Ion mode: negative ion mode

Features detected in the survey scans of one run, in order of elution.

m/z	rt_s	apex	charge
672.498	998	2.1e1	-
153.871	998	1.9e1	-
1110.768	998	1.5e1	-
788.574	998	1.1e1	-
925.683	999	5.1e1	-
923.677	999	4.2e1	-
905.685	999	3.9e1	-
1051.766	999	3.1e1	-
939.673	999	3.9e1	-
325.184	999	2.4e1	-
925.220	999	2.3e1	-
892.671	999	1.6e1	-
993.729	1000	4.4e1	-
919.688	1000	4.1e1	-
614.455	1000	3.0e1	-
841.602	1000	2.0e1	-
656.498	1000	3.6e1	-
1066.807	1000	2.3e1	-
895.664	1000	2.1e1	-
773.560	1001	3.9e1	-
859.650	1001	3.7e1	-
978.734	1001	3.6e1	-
136.866	1001	3.0e1	-
221.838	1001	2.8e1	-
123.900	1001	2.3e1	-
1006.724	1001	5.2e1	-
681.524	1001	5.1e1	-
805.619	1001	4.4e1	-
563.443	1001	4.1e1	-
934.667	1001	2.9e1	-
961.659	1001	2.4e1	-
717.590	1001	2.0e1	-
134.865	1002	5.6e1	-
117.924	1002	3.9e1	-
897.666	1002	3.7e1	-
1091.768	1002	3.5e1	-
962.693	1002	1.8e1	-
827.604	1002	1.7e1	-
1179.825	1002	1.4e1	-
1021.716	1002	4.6e1	-
803.598	1002	3.8e1	-
113.926	1002	3.5e1	-
701.521	1002	2.6e1	-
449.330	1002	2.1e1	-
1094.804	1002	1.5e1	-
655.508	1003	5.8e1	-
846.610	1003	5.3e1	-
875.676	1003	5.3e1	-
911.670	1003	4.9e1	-
1009.717	1003	2.6e1	-
957.699	1003	3.6e1	-
779.608	1003	3.4e1	-
1037.728	1003	2.8e1	-
766.600	1003	1.4e1	-
801.604	1004	5.0e1	-
510.334	1004	4.5e1	-
1035.717	1004	3.8e1	-
920.685	1004	3.4e1	-
136.991	1004	3.3e1	-
483.329	1004	2.8e1	-
395.255	1004	2.2e1	-
975.692	1004	2.0e1	-
1052.731	1004	1.9e1	-
993.710	1004	4.4e1	-
349.233	1005	3.5e1	-
694.526	1005	3.5e1	-
741.516	1005	3.4e1	-
937.681	1005	3.0e1	-
934.701	1005	2.8e1	-
528.448	1005	2.0e1	-
1078.754	1005	5.6e1	-
1064.780	1005	4.6e1	-
790.568	1005	3.4e1	-
919.670	1006	5.4e1	-
939.687	1006	4.8e1	-
144.923	1006	3.7e1	-
969.704	1006	2.8e1	-
798.584	1006	2.6e1	-
951.582	1006	2.4e1	-
653.478	1006	2.2e1	-
714.505	1006	5.8e1	-
831.625	1006	5.0e1	-
406.265	1006	3.4e1	-
958.708	1006	2.8e1	-
407.263	1006	2.0e1	-
953.683	1007	3.0e1	-
1109.775	1007	2.0e1	-
509.339	1007	5.5e1	-
485.283	1007	3.6e1	-
245.157	1007	2.2e1	-
486.300	1007	1.8e1	-
1065.780	1008	4.9e1	-
1035.736	1008	4.6e1	1
219.845	1008	4.1e1	-
667.524	1008	3.4e1	-
713.167	1008	2.9e1	-
1019.722	1008	3.7e1	-
1061.756	1008	2.4e1	-
1022.735	1009	4.9e1	-
803.578	1009	3.5e1	-
920.672	1009	3.5e1	-
802.604	1009	2.7e1	-
938.669	1009	2.6e1	-
967.681	1009	2.6e1	-
1018.704	1009	1.7e1	-
978.727	1009	3.5e1	-
542.420	1009	2.1e1	-
769.615	1009	2.0e1	-
905.666	1010	4.2e1	-
994.712	1010	3.8e1	-
747.570	1010	3.3e1	-
909.664	1010	3.0e1	-
777.611	1010	2.9e1	-
496.327	1010	5.0e1	-
957.701	1010	4.6e1	-
1051.770	1010	4.3e1	-
406.269	1010	3.7e1	-
843.600	1010	3.1e1	-
783.615	1010	2.0e1	-
944.710	1011	5.7e1	-
977.736	1011	5.7e1	1
926.695	1011	4.9e1	-
642.446	1011	3.8e1	-
101.933	1011	3.6e1	-
755.523	1011	2.8e1	-
571.359	1011	2.1e1	-
708.597	1011	2.0e1	-
847.607	1011	4.2e1	-
793.618	1011	3.7e1	-
946.711	1011	3.1e1	-
745.559	1011	2.9e1	-
528.448	1011	2.6e1	-
968.631	1011	2.1e1	-
1149.802	1011	1.6e1	-
681.516	1012	4.8e1	-
1093.786	1012	3.1e1	-
761.607	1012	3.0e1	-
1135.816	1012	3.0e1	-
1011.704	1012	2.2e1	-
494.110	1012	2.1e1	-
1165.854	1012	1.5e1	-
1064.764	1012	5.1e1	-
1020.733	1012	2.5e1	-
264.162	1012	1.8e1	-
914.672	1013	5.2e1	-
1133.806	1013	3.7e1	-
672.489	1013	3.4e1	-
395.267	1013	2.9e1	-
483.352	1013	2.6e1	-
876.658	1013	2.4e1	-
944.695	1013	5.2e1	-
993.714	1013	4.9e1	-
523.344	1013	4.9e1	-
923.647	1013	4.5e1	-
959.711	1013	4.2e1	-
701.511	1013	4.1e1	-
453.320	1013	3.6e1	-
1105.815	1013	3.4e1	-
925.218	1013	2.6e1	-
805.613	1014	5.7e1	-
1008.749	1014	4.9e1	-
1035.751	1014	4.0e1	-
542.419	1014	1.9e1	-
1066.779	1014	4.1e1	-
779.630	1014	3.6e1	-
144.922	1014	3.3e1	-
691.527	1014	2.5e1	-
485.291	1015	4.5e1	-
219.845	1015	3.0e1	-
569.357	1015	2.4e1	-
153.872	1015	1.5e1	-
1079.770	1015	4.5e1	-
293.173	1015	2.5e1	-
981.722	1015	2.4e1	-
1006.734	1016	5.0e1	-
1036.720	1016	3.6e1	-
656.507	1016	3.1e1	-
1024.714	1016	2.3e1	-
956.675	1016	2.2e1	-
978.730	1016	4.1e1	-
905.678	1016	4.1e1	-
935.670	1016	3.6e1	1
1109.793	1016	1.9e1	-
1023.730	1017	3.8e1	-
934.672	1017	3.5e1	-
924.647	1017	3.4e1	-
1119.808	1017	1.9e1	-
989.744	1017	1.7e1	-
801.590	1017	5.0e1	-
714.510	1017	4.4e1	-
200.858	1017	4.3e1	-
1105.807	1017	3.0e1	-
928.691	1018	5.5e1	-
395.260	1018	3.0e1	-
965.688	1018	2.1e1	-
695.542	1018	4.5e1	-
200.853	1018	4.3e1	-
727.490	1018	3.9e1	-
249.147	1018	2.3e1	-
729.513	1018	2.3e1	-
